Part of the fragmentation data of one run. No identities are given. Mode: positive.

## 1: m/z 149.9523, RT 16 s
[97.9916;24.0 / 99.0036;9.9 / 105.9616;100.0 / 107.9597;16.4 / 108.1188;10.2 / 113.9623;13.6 / 121.0004;10.4 / 123.0360;10.7 / 126.0312;13.6 / 127.9509;9.6 / 128.9503;13.0 / 134.9419;16.1 / 134.9789;16.1 / 136.0693;12.4 / 141.0200;10.7 / 141.9511;10.2 / 146.0185;9.6 / 149.9549;37.3]

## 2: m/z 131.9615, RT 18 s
[112.9516;7.1 / 113.0512;17.5 / 113.9664;5.2 / 114.9592;10.4 / 115.0739;11.8 / 121.9648;100.0]

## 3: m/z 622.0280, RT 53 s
[125.9926;8.2 / 187.9432;8.5 / 204.9683;4.6 / 211.9245;7.2 / 218.0237;4.6 / 245.9399;3.6 / 246.9258;5.6 / 247.9366;8.2 / 289.9478;6.9 / 292.9323;12.8 / 312.9371;10.8 / 314.9415;5.9 / 317.1820;4.9 / 351.9632;7.5 / 361.8008;5.6 / 397.7081;4.3 / 411.9711;5.2 / 432.7866;8.5 / 437.9879;8.2 / 443.0510;6.2 / 477.9861;6.6 / 541.0065;9.8 / 552.7756;7.5 / 558.0311;8.5 / 595.7261;7.5 / 622.0268;100.0]

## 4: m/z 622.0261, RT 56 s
[183.9486;3.6 / 185.9539;5.5 / 206.9699;12.5 / 214.9316;6.9 / 224.9610;4.7 / 227.9356;6.9 / 247.9323;8.3 / 250.8945;6.4 / 269.9422;8.6 / 284.8679;5.3 / 287.9469;4.7 / 289.9215;3.0 / 327.9188;4.2 / 329.9511;4.7 / 332.9420;8.6 / 335.9355;5.0 / 336.9476;4.7 / 354.9135;4.4 / 356.9634;9.4 / 361.1884;6.1 / 373.9775;5.0 / 393.9764;5.5 / 411.9783;5.8 / 413.9625;6.1 / 455.9934;4.7 / 477.9890;14.4 / 540.0211;14.4 / 541.0101;3.3 / 558.0126;3.6 / 559.0303;4.4 / 622.0295;100.0]

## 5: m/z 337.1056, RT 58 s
[143.9740;5.6 / 151.0179;6.9 / 167.9570;8.0 / 194.8767;5.9 / 237.1202;5.9 / 244.9857;5.9 / 264.9779;8.5 / 266.1017;4.8 / 273.1642;7.5 / 297.8466;5.1 / 333.9296;5.1 / 337.1066;100.0]

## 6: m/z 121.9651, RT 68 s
[109.5268;9.5 / 121.9648;100.0]

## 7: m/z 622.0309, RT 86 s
[183.9851;3.6 / 208.9620;6.5 / 210.9200;5.6 / 212.9093;5.6 / 227.9240;5.6 / 232.9308;5.1 / 234.9164;3.8 / 247.9922;3.6 / 267.9486;6.5 / 269.9283;4.5 / 289.9325;7.6 / 290.9211;5.1 / 309.9409;4.5 / 311.9425;4.2 / 344.9890;4.5 / 347.7322;5.6 / 349.0656;6.5 / 351.9527;9.6 / 352.1734;3.8 / 354.9382;7.8 / 392.9633;4.2 / 393.9399;6.0 / 393.9715;3.6 / 413.9838;8.7 / 432.0019;4.7 / 438.4557;5.8 / 453.8249;5.1 / 455.9831;6.0 / 457.9983;3.8 / 475.9986;5.8 / 492.8984;4.5 / 531.8895;3.8 / 540.0060;17.6 / 540.9917;7.1 / 559.0269;6.2 / 622.0322;100.0]

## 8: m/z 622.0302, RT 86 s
[185.9532;9.6 / 243.9436;6.5 / 245.9062;6.7 / 245.9313;8.5 / 248.9185;9.8 / 269.0003;5.2 / 274.9386;5.7 / 283.9799;6.2 / 286.9396;7.5 / 287.9497;5.7 / 289.9471;5.7 / 290.9226;4.7 / 305.9673;3.4 / 331.9590;13.4 / 365.1940;2.8 / 393.9720;10.3 / 394.9544;3.4 / 395.0142;4.1 / 413.9728;4.4 / 414.0078;7.2 / 433.9862;5.2 / 452.9655;5.4 / 475.9866;4.1 / 477.9772;3.4 / 494.0060;5.9 / 498.9807;5.2 / 533.6923;5.7 / 539.9847;10.6 / 540.0286;6.7 / 541.0117;4.7 / 558.0020;2.8 / 582.2360;4.9 / 598.9620;8.5 / 622.0275;100.0]

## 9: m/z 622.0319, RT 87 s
[167.9355;7.0 / 172.9658;5.3 / 190.9660;3.3 / 212.9343;6.2 / 225.9664;6.8 / 228.9228;5.6 / 229.9275;5.8 / 245.9368;13.6 / 248.9146;3.3 / 252.9272;3.7 / 264.9108;4.1 / 265.9405;2.9 / 289.9407;2.5 / 308.9959;4.1 / 331.9468;2.5 / 336.9536;4.7 / 337.0993;4.5 / 371.9816;4.7 / 373.8001;2.3 / 399.2856;4.1 / 433.9771;3.9 / 453.7628;2.7 / 455.9935;4.9 / 456.0586;6.6 / 477.0998;3.3 / 477.9650;3.7 / 478.9690;5.3 / 495.9650;4.5 / 512.0854;6.8 / 523.8361;2.5 / 531.7847;5.3 / 539.9914;5.6 / 561.2748;2.3 / 585.0337;4.5 / 622.0316;100.0]

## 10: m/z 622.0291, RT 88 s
[120.9971;4.3 / 125.9896;9.9 / 165.0078;5.1 / 182.9768;4.3 / 206.9790;4.7 / 225.9219;4.1 / 252.9358;4.3 / 254.8917;5.1 / 262.9684;2.9 / 267.9427;4.3 / 285.9580;3.9 / 289.9440;4.3 / 292.0376;4.3 / 323.9420;5.1 / 331.9620;4.9 / 347.9810;5.7 / 349.9633;3.3 / 351.0112;5.5 / 375.9395;2.9 / 393.0400;4.5 / 394.9672;4.3 / 422.4425;4.3 / 444.1854;6.2 / 455.9924;4.1 / 457.9857;3.3 / 475.9822;10.5 / 477.9742;3.7 / 498.9904;3.5 / 507.6963;4.9 / 539.5989;2.7 / 540.0082;29.0 / 540.7733;3.3 / 546.9539;2.9 / 558.0158;5.7 / 571.7223;4.1 / 622.0322;100.0]

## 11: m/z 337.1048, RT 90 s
[202.9715;5.7 / 221.9975;9.4 / 231.9412;5.2 / 233.0050;6.0 / 242.9961;5.7 / 247.1556;11.2 / 252.9575;7.0 / 270.8308;8.3 / 273.0540;3.9 / 273.9181;4.9 / 292.9099;6.5 / 293.8641;6.0 / 297.1552;5.7 / 307.9878;7.5 / 315.8766;6.2 / 324.9065;5.5 / 337.1055;100.0]

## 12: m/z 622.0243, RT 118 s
[168.9754;7.3 / 198.9955;7.8 / 210.9152;6.8 / 219.0208;4.0 / 224.8745;6.3 / 226.0383;4.5 / 232.9246;4.8 / 243.9434;10.0 / 248.9226;4.8 / 250.9136;7.3 / 252.9321;5.5 / 272.9320;5.5 / 287.9491;6.0 / 289.9168;4.0 / 292.9186;6.5 / 300.7821;5.8 / 310.0130;7.0 / 329.9534;4.8 / 335.0853;6.0 / 352.9520;7.8 / 356.4146;4.5 / 370.1984;6.3 / 393.9660;9.5 / 394.1380;5.8 / 415.9688;4.8 / 439.9008;4.5 / 456.0132;6.8 / 457.9795;4.8 / 466.3646;6.3 / 468.3881;7.8 / 476.0008;5.5 / 477.9838;8.5 / 540.0163;14.0 / 541.0052;4.8 / 547.2176;7.5 / 622.0242;100.0]

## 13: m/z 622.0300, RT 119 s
[149.9407;4.6 / 179.0052;5.7 / 182.9697;5.9 / 219.9814;5.2 / 225.9725;8.0 / 244.9287;5.0 / 247.9328;3.5 / 249.9464;4.3 / 265.9399;4.1 / 269.9389;12.0 / 274.9410;5.0 / 308.9405;3.7 / 309.9874;4.1 / 311.9430;3.5 / 329.8709;5.0 / 329.9633;5.7 / 331.9643;5.2 / 337.0691;3.9 / 337.3117;6.3 / 354.9493;4.1 / 358.8773;5.0 / 365.9159;5.2 / 380.9319;4.6 / 387.4638;5.2 / 390.0403;5.0 / 413.9692;6.7 / 414.9449;4.1 / 426.4016;5.4 / 455.9965;8.3 / 470.9037;6.5 / 475.9869;7.8 / 477.9920;7.6 / 478.9712;6.3 / 491.4066;4.8 / 522.7784;7.6 / 622.0273;100.0]

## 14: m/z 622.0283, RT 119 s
[168.9734;12.9 / 188.9419;6.8 / 197.0151;7.4 / 205.9001;8.3 / 212.8888;7.4 / 212.9151;8.3 / 227.9189;8.6 / 228.0019;7.4 / 229.9199;16.9 / 233.9698;7.1 / 243.9402;8.0 / 245.9420;11.4 / 246.9245;7.1 / 250.9718;5.2 / 269.9354;6.8 / 274.9295;5.2 / 287.9380;9.8 / 288.9791;8.3 / 294.9344;6.8 / 296.9211;6.2 / 309.9488;7.1 / 333.9468;4.9 / 352.9583;4.9 / 393.9575;6.8 / 411.9676;9.8 / 413.9784;13.8 / 448.8289;4.3 / 475.9962;6.2 / 477.9973;7.1 / 479.4645;7.4 / 480.7896;5.8 / 517.3577;7.7 / 522.3914;7.7 / 540.0227;6.8 / 608.2573;7.4 / 622.0314;100.0]

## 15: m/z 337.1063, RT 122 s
[135.0181;9.8 / 169.8437;6.5 / 242.8443;4.9 / 244.9919;10.6 / 250.8770;4.9 / 266.9125;4.6 / 276.0389;9.8 / 286.9935;6.0 / 287.9470;9.8 / 288.2618;3.3 / 298.8343;5.5 / 300.8419;3.8 / 316.9216;4.6 / 317.0439;6.5 / 317.2047;7.4 / 317.9659;8.2 / 319.2066;4.4 / 324.9993;7.1 / 337.1038;100.0]

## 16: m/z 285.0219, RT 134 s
[76.9998;2.2 / 108.0435;13.3 / 109.1033;3.1 / 139.9643;3.0 / 142.0112;2.6 / 143.0943;2.3 / 156.0118;100.0 / 157.0149;7.9 / 212.9993;3.1 / 225.0269;3.7 / 249.0466;2.4 / 260.8880;2.5 / 266.8533;2.1 / 267.2353;2.2 / 273.1569;2.6 / 285.0228;65.5]

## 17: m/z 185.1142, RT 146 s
[102.9713;8.9 / 104.9513;11.3 / 115.9597;7.3 / 118.9442;11.3 / 120.0032;10.5 / 125.0286;7.7 / 125.9860;20.2 / 135.0407;13.4 / 135.9630;13.0 / 139.1156;13.8 / 142.9186;8.1 / 143.9209;8.1 / 143.9969;18.6 / 145.9296;6.5 / 146.9640;9.3 / 149.9687;6.1 / 149.9947;12.5 / 150.1569;10.1 / 155.0844;13.0 / 157.9317;6.5 / 163.9530;10.1 / 164.0280;9.7 / 164.0413;11.3 / 165.9661;6.9 / 171.9556;10.5 / 180.9991;13.0 / 181.9543;18.6 / 185.1171;100.0]

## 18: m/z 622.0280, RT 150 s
[123.9933;5.5 / 165.9436;8.2 / 212.9198;6.9 / 230.9384;6.2 / 243.9526;4.7 / 247.9278;5.0 / 251.9043;6.0 / 252.9303;5.2 / 261.9471;6.0 / 267.9536;5.7 / 268.9265;8.2 / 271.9323;5.7 / 274.9327;4.5 / 285.9508;4.5 / 327.9677;8.9 / 329.9542;7.4 / 331.9324;5.2 / 333.9523;3.7 / 334.7742;7.2 / 337.3167;4.2 / 351.9185;3.0 / 351.9550;3.5 / 352.9378;8.7 / 372.9327;4.7 / 393.9699;3.2 / 404.9615;4.0 / 467.7087;6.2 / 470.4837;4.7 / 475.9941;16.4 / 478.9696;6.2 / 501.5587;6.7 / 540.0058;7.9 / 541.0149;4.5 / 558.0175;4.7 / 573.3373;5.2 / 622.0292;100.0]

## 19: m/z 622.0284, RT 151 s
[147.9581;9.2 / 149.0543;7.8 / 201.9712;6.7 / 209.9399;7.5 / 229.9369;7.2 / 245.9375;10.3 / 246.9237;5.6 / 250.9212;3.9 / 252.9317;6.4 / 267.9414;7.8 / 277.9713;8.9 / 290.9291;12.8 / 291.9495;8.6 / 311.9313;4.5 / 332.9329;3.3 / 336.9507;5.6 / 338.0959;4.2 / 351.3837;7.2 / 392.9875;5.3 / 393.9877;5.9 / 413.9817;5.0 / 414.9590;4.2 / 425.8394;3.9 / 426.7276;4.7 / 433.9709;7.2 / 434.9624;5.9 / 444.2996;10.9 / 475.9896;4.5 / 476.9740;4.5 / 478.9895;3.1 / 535.5231;7.8 / 538.0242;5.6 / 540.0005;7.8 / 540.8320;4.5 / 541.0147;7.2 / 622.0322;100.0]

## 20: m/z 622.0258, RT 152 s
[156.0493;4.9 / 217.9204;4.9 / 239.0874;8.6 / 245.9389;6.8 / 247.9354;12.5 / 248.9789;6.8 / 251.9765;7.5 / 261.1694;4.4 / 265.9419;3.9 / 269.9333;7.3 / 285.9492;8.8 / 309.9386;5.2 / 322.9132;3.4 / 329.9546;8.8 / 331.6879;4.2 / 331.9389;5.2 / 333.9439;7.3 / 334.9539;5.2 / 351.1096;4.4 / 351.9514;4.9 / 367.1653;4.2 / 392.8517;6.8 / 393.9792;4.4 / 396.9579;3.4 / 415.9709;12.5 / 455.9843;4.9 / 457.9919;9.4 / 469.9155;7.0 / 504.5723;4.2 / 539.9505;4.4 / 540.0361;3.6 / 541.0204;5.7 / 553.8528;3.4 / 561.2822;3.9 / 565.5757;5.2 / 622.0319;100.0]

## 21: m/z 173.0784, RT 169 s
[88.0129;10.4 / 105.0333;11.9 / 120.0471;10.4 / 123.1143;10.9 / 123.9705;9.5 / 128.0077;13.4 / 135.9443;12.4 / 148.9771;8.5 / 150.0155;26.4 / 153.0225;15.4 / 159.0309;9.9 / 159.9587;11.4 / 167.9534;12.4 / 173.0767;100.0]

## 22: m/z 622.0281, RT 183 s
[186.9598;7.4 / 204.9544;9.8 / 225.9314;8.1 / 228.9715;6.1 / 229.9155;8.8 / 245.9387;6.4 / 247.9104;5.4 / 247.9343;12.2 / 247.9924;18.6 / 248.9188;7.8 / 248.9718;8.4 / 283.9214;12.8 / 287.9095;6.8 / 288.9307;12.5 / 289.9176;7.4 / 309.9465;10.8 / 311.9019;8.1 / 331.9530;9.5 / 353.9496;10.1 / 371.9564;7.1 / 373.9635;7.4 / 414.9479;6.8 / 425.4184;14.2 / 427.1780;9.8 / 434.9705;10.1 / 475.9417;13.5 / 475.9966;11.2 / 478.0068;5.7 / 482.8231;12.8 / 534.5353;6.4 / 544.8347;7.4 / 554.4020;6.4 / 558.0339;6.8 / 560.6119;5.4 / 602.6124;7.4 / 622.0294;100.0]

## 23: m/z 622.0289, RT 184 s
[161.9486;6.0 / 183.9442;6.0 / 208.9255;5.7 / 210.9171;6.8 / 212.9154;9.3 / 222.8621;7.0 / 223.0246;6.5 / 227.9253;4.5 / 241.9442;5.2 / 245.9392;4.7 / 247.9098;6.0 / 247.9312;9.7 / 254.0954;4.7 / 259.8842;5.7 / 267.9425;3.8 / 305.8806;4.0 / 330.9586;5.0 / 331.9599;8.0 / 333.9554;4.7 / 352.0199;5.5 / 352.9459;6.2 / 362.9868;5.2 / 368.8943;4.0 / 374.9782;7.8 / 393.7102;4.0 / 393.9722;6.0 / 413.9896;6.8 / 475.9912;4.7 / 477.9604;3.8 / 477.9984;4.5 / 481.0294;4.3 / 500.0609;4.3 / 540.0247;5.2 / 575.6678;5.5 / 618.5863;7.0 / 622.0258;100.0]

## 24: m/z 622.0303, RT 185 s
[145.9952;5.8 / 182.9656;7.2 / 185.9467;4.4 / 204.9749;6.7 / 205.9337;4.4 / 207.9196;4.4 / 225.9055;4.6 / 228.9073;6.5 / 243.9336;7.2 / 246.9155;4.4 / 248.9052;5.8 / 261.9599;8.3 / 269.9319;8.3 / 270.0032;4.6 / 274.9281;6.5 / 285.9500;3.9 / 287.9366;5.3 / 288.9215;8.6 / 292.9489;6.9 / 309.9622;3.9 / 311.9445;5.1 / 328.9440;5.1 / 331.9422;5.3 / 349.0494;3.9 / 351.9586;5.1 / 353.9572;5.3 / 373.9585;4.6 / 391.9693;4.6 / 393.9751;4.4 / 456.9818;7.9 / 476.9946;4.9 / 540.0082;20.8 / 544.2164;5.6 / 558.9972;7.9 / 598.8096;4.6 / 622.0275;100.0]

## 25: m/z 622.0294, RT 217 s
[125.9869;6.6 / 185.0959;5.4 / 204.9720;7.4 / 227.9268;7.1 / 267.9310;6.6 / 274.9359;4.6 / 288.9408;7.1 / 290.9283;18.0 / 292.9294;6.3 / 309.9863;9.1 / 324.8658;4.6 / 328.8559;4.0 / 331.9630;10.6 / 357.8161;8.6 / 390.9230;7.4 / 426.9169;8.9 / 451.9679;8.3 / 453.9836;5.4 / 473.9892;6.9 / 475.9801;6.3 / 477.9559;6.3 / 478.0023;6.0 / 538.0055;6.6 / 540.0135;20.9 / 540.9913;5.7 / 558.0076;3.1 / 561.8437;3.7 / 599.1852;6.6 / 622.0298;100.0]

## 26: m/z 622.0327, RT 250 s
[203.9571;5.3 / 204.9737;6.5 / 219.0569;5.9 / 221.9398;6.7 / 226.9778;5.0 / 232.8772;6.7 / 263.9486;6.2 / 269.8977;6.5 / 269.9360;6.5 / 274.9289;5.6 / 287.9460;5.0 / 288.9569;10.0 / 291.9282;4.1 / 307.9668;11.1 / 311.9457;6.7 / 329.9587;5.6 / 331.9504;12.6 / 332.9364;4.7 / 349.9533;5.9 / 369.9671;4.7 / 371.9605;6.7 / 433.9756;6.5 / 455.9921;13.2 / 457.9745;5.3 / 476.0142;11.1 / 478.0214;3.8 / 507.0570;5.0 / 507.1140;11.4 / 511.2899;7.3 / 534.7172;8.8 / 539.9932;3.8 / 558.0098;4.4 / 595.2749;12.3 / 610.2994;5.6 / 619.0545;6.7 / 622.0320;100.0]

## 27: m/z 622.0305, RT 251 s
[165.9414;6.0 / 175.8998;7.7 / 179.0024;6.6 / 205.9250;5.7 / 222.9914;7.1 / 224.9610;7.7 / 225.9300;5.4 / 245.9069;6.6 / 245.9347;14.5 / 267.0511;5.4 / 288.9329;7.4 / 296.2085;6.0 / 323.0286;6.0 / 331.9582;6.3 / 332.9414;8.3 / 340.9677;5.4 / 352.9601;6.3 / 388.2922;8.8 / 414.9787;6.8 / 416.9675;6.0 / 437.8416;6.6 / 438.0511;6.8 / 455.9768;6.6 / 473.0007;9.4 / 477.9839;6.6 / 495.9836;7.4 / 524.5834;5.7 / 531.7483;6.3 / 540.0002;25.6 / 540.9962;6.0 / 556.6439;9.4 / 558.0115;12.5 / 559.0363;6.3 / 566.0013;6.8 / 578.9120;8.5 / 622.0298;100.0]

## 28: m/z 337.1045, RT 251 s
[131.9781;8.7 / 140.9801;4.4 / 174.9015;7.0 / 221.9678;5.2 / 248.8960;3.8 / 257.1917;6.4 / 266.9850;5.0 / 277.8834;5.5 / 279.9283;8.5 / 285.0710;12.0 / 299.0139;3.5 / 306.8757;6.7 / 308.7768;5.8 / 311.9658;7.0 / 313.8991;11.1 / 331.2109;7.0 / 337.1061;100.0]

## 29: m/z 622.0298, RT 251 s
[125.9870;5.8 / 128.9935;6.4 / 187.0957;14.6 / 204.9718;9.2 / 209.9442;5.8 / 225.9293;7.1 / 227.9199;9.2 / 241.0354;6.4 / 245.9369;5.8 / 246.9202;8.1 / 248.9125;8.1 / 267.9428;9.5 / 274.9315;14.2 / 287.9503;3.7 / 293.0127;5.1 / 309.9544;4.7 / 309.9851;7.5 / 331.9575;7.5 / 373.9531;5.8 / 383.7588;7.1 / 393.9723;3.7 / 397.9882;6.4 / 398.8601;5.1 / 406.9518;9.8 / 413.9771;5.1 / 415.9649;7.8 / 477.9685;3.7 / 485.4187;6.8 / 493.9889;6.1 / 523.2800;6.8 / 540.0060;20.0 / 541.0085;5.4 / 548.2742;5.4 / 555.6243;4.4 / 558.0298;12.9 / 622.0283;100.0]

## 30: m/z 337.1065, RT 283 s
[77.0381;5.8 / 121.0980;5.0 / 139.8534;5.2 / 173.1331;5.6 / 197.0806;4.7 / 203.0366;4.5 / 209.9563;4.7 / 217.0908;5.6 / 218.8680;5.8 / 219.0517;9.1 / 220.8638;3.2 / 222.9198;4.3 / 231.0336;5.2 / 233.1406;8.0 / 239.2209;7.3 / 246.8499;5.0 / 255.1631;5.8 / 259.0182;5.2 / 272.8534;3.7 / 280.9357;3.9 / 288.0721;3.7 / 293.8599;4.1 / 293.9083;4.7 / 294.2262;5.0 / 297.0978;3.9 / 312.0375;6.2 / 313.7893;4.5 / 316.9221;3.2 / 320.9196;5.8 / 330.0022;3.7 / 331.1311;5.6 / 331.3716;4.5 / 335.4111;3.0 / 337.1044;100.0]

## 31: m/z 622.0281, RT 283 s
[186.9628;7.8 / 243.9590;3.9 / 247.9318;16.6 / 248.9171;7.1 / 270.0044;4.6 / 274.9345;10.2 / 288.9372;11.7 / 290.9289;9.2 / 291.9395;10.6 / 307.0305;11.7 / 308.9210;8.8 / 310.9966;8.5 / 338.0491;8.5 / 352.9361;11.7 / 395.9585;7.8 / 427.1914;6.0 / 455.9946;4.9 / 457.9757;7.1 / 466.4734;7.8 / 477.9825;6.7 / 494.3680;4.9 / 528.8820;6.0 / 529.4695;6.7 / 539.9998;25.1 / 541.0063;4.9 / 558.8696;5.7 / 617.9131;7.4 / 622.0312;100.0]

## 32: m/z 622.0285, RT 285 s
[167.9318;4.2 / 186.9643;9.2 / 223.9270;7.6 / 228.9218;11.5 / 230.8709;7.6 / 230.9419;5.0 / 243.9398;7.3 / 245.9442;8.4 / 250.9551;10.3 / 254.8998;6.9 / 254.9278;9.9 / 264.9158;7.6 / 289.9518;6.5 / 290.9067;5.0 / 292.9127;11.8 / 333.9471;16.8 / 393.9748;9.2 / 476.0027;9.9 / 500.2527;12.2 / 516.8723;7.3 / 522.0900;9.5 / 529.8320;4.6 / 540.0066;18.7 / 558.0278;4.2 / 560.0117;5.3 / 576.9796;5.3 / 578.1239;6.1 / 620.3795;8.8 / 622.0278;100.0]

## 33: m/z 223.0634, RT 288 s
[127.0557;11.2 / 130.9673;12.4 / 139.0403;14.8 / 139.9241;13.0 / 141.0542;11.8 / 141.9208;12.4 / 141.9590;14.8 / 143.0476;20.1 / 158.9689;14.2 / 159.0025;15.4 / 164.9865;16.0 / 168.0298;12.4 / 172.9806;15.4 / 180.9512;11.2 / 180.9927;14.8 / 182.9505;12.4 / 189.0214;16.0 / 191.0028;41.4 / 197.9544;15.4 / 201.0026;13.0 / 207.0291;14.2 / 210.0066;11.8 / 210.0244;12.4 / 211.9426;13.6 / 211.9768;11.2 / 215.9696;17.7 / 216.9855;16.0 / 218.0106;18.3 / 220.9906;11.8 / 223.0641;100.0]

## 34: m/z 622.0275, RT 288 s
[169.9567;5.8 / 208.9307;4.6 / 208.9619;6.6 / 225.9273;4.8 / 226.9161;9.1 / 241.9426;4.6 / 245.9300;7.9 / 247.9350;5.1 / 250.9112;6.9 / 261.0060;5.8 / 263.9473;4.8 / 266.9078;10.2 / 274.9247;4.3 / 289.9445;7.1 / 290.9276;5.3 / 297.0203;3.8 / 309.9518;4.1 / 311.0215;4.3 / 312.9859;5.8 / 329.9860;7.6 / 331.9566;11.9 / 351.9548;5.3 / 352.9113;4.1 / 355.9675;5.8 / 445.3553;3.8 / 475.9890;7.1 / 477.9847;6.9 / 488.3514;7.1 / 490.9497;5.8 / 523.9522;5.3 / 540.0060;8.6 / 540.0449;12.2 / 558.0190;8.1 / 576.8785;5.3 / 579.2050;5.8 / 622.0283;100.0]

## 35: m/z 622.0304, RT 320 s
[201.0504;6.2 / 210.9164;7.5 / 235.9463;6.2 / 242.8943;5.1 / 245.9400;14.7 / 245.9930;7.2 / 298.9009;7.2 / 324.8623;5.6 / 331.9471;4.0 / 348.8212;7.2 / 350.9588;5.6 / 351.9675;6.2 / 353.9260;7.2 / 397.9980;5.4 / 407.8235;8.0 / 410.4778;9.4 / 413.9689;5.1 / 443.5263;6.4 / 449.3945;7.2 / 453.2234;4.3 / 456.1816;7.8 / 460.5382;3.8 / 518.7718;7.8 / 536.8407;7.5 / 538.0065;4.0 / 538.8002;4.3 / 540.0110;4.6 / 541.8295;8.3 / 550.8389;5.4 / 552.2119;4.3 / 558.0284;5.6 / 564.6282;4.8 / 596.9455;7.2 / 597.8388;4.3 / 620.0116;4.6 / 622.0327;100.0]

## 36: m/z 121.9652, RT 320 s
[82.9237;4.5 / 97.9899;8.3 / 98.9412;13.1 / 103.9520;5.4 / 108.9325;5.4 / 121.9642;100.0]

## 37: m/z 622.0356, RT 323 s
[183.9533;51.2 / 209.9544;58.6 / 213.0176;63.4 / 224.9190;39.0 / 229.9211;58.6 / 246.9152;39.0 / 248.9051;51.2 / 259.0547;53.7 / 265.9533;41.5 / 266.9919;46.3 / 314.6813;34.2 / 330.9467;63.4 / 334.9611;46.3 / 357.9274;51.2 / 370.9453;48.8 / 382.9014;56.1 / 386.0880;41.5 / 388.7399;70.8 / 398.3906;53.7 / 405.3075;65.9 / 413.9714;100.0 / 420.0482;48.8 / 440.7554;43.9 / 455.9898;36.6 / 460.8545;61.0 / 477.9747;39.0 / 486.7141;46.3 / 493.0051;65.9 / 518.8774;41.5 / 536.8826;51.2 / 537.8851;63.4 / 548.9116;43.9 / 558.0535;63.4 / 596.7974;39.0 / 599.8726;31.7]

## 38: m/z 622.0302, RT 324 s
[159.9780;9.3 / 183.9531;7.9 / 239.9404;20.4 / 243.9349;15.7 / 244.9239;7.9 / 254.8696;10.2 / 265.9438;10.2 / 304.8222;7.9 / 309.9525;8.8 / 341.0107;12.0 / 352.0319;10.2 / 367.7667;8.8 / 416.9534;6.0 / 465.0549;8.3 / 468.8716;7.4 / 512.9524;10.7 / 532.9136;8.8 / 533.7713;9.3 / 540.0038;17.1 / 542.9183;11.1 / 545.8793;11.6 / 546.8950;9.7 / 573.0014;7.9 / 622.0253;100.0]

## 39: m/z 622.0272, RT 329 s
[128.9540;7.4 / 159.0764;7.8 / 184.9999;5.2 / 215.0066;6.1 / 216.9412;6.1 / 227.9238;6.1 / 228.9075;7.4 / 229.9232;11.7 / 243.9394;7.4 / 254.9164;10.0 / 274.9072;11.3 / 287.9453;7.0 / 288.0027;5.2 / 289.9348;9.1 / 292.9238;8.7 / 295.0612;7.4 / 337.6865;6.5 / 338.7735;5.2 / 340.2639;19.6 / 350.2026;5.7 / 354.0555;6.1 / 365.8829;8.7 / 384.8669;10.9 / 385.9611;11.7 / 406.4670;11.3 / 413.9596;7.0 / 415.9696;8.7 / 456.9917;14.8 / 500.4563;4.8 / 501.7659;6.5 / 502.1087;6.1 / 508.3515;7.0 / 540.0205;17.8 / 558.0146;8.3 / 584.4473;8.7 / 622.0282;100.0]

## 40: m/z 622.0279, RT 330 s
[166.9526;6.2 / 204.9645;9.2 / 205.9676;8.3 / 206.9175;10.8 / 228.9102;10.0 / 248.9122;10.8 / 271.9223;9.2 / 289.9314;9.2 / 298.8512;9.6 / 323.2061;6.2 / 343.2726;13.7 / 366.8103;5.8 / 391.9352;5.4 / 396.0042;10.0 / 405.7774;8.8 / 413.9712;5.8 / 446.9185;12.1 / 456.0093;7.5 / 477.9797;11.7 / 498.7465;5.4 / 507.4706;6.7 / 531.5250;10.0 / 534.9074;17.5 / 540.0042;11.7 / 556.7916;8.8 / 558.0154;6.7 / 562.0010;9.2 / 579.1755;11.2 / 592.4051;10.0 / 622.0334;100.0]

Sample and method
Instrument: maXis 4G
Run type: blank
Title: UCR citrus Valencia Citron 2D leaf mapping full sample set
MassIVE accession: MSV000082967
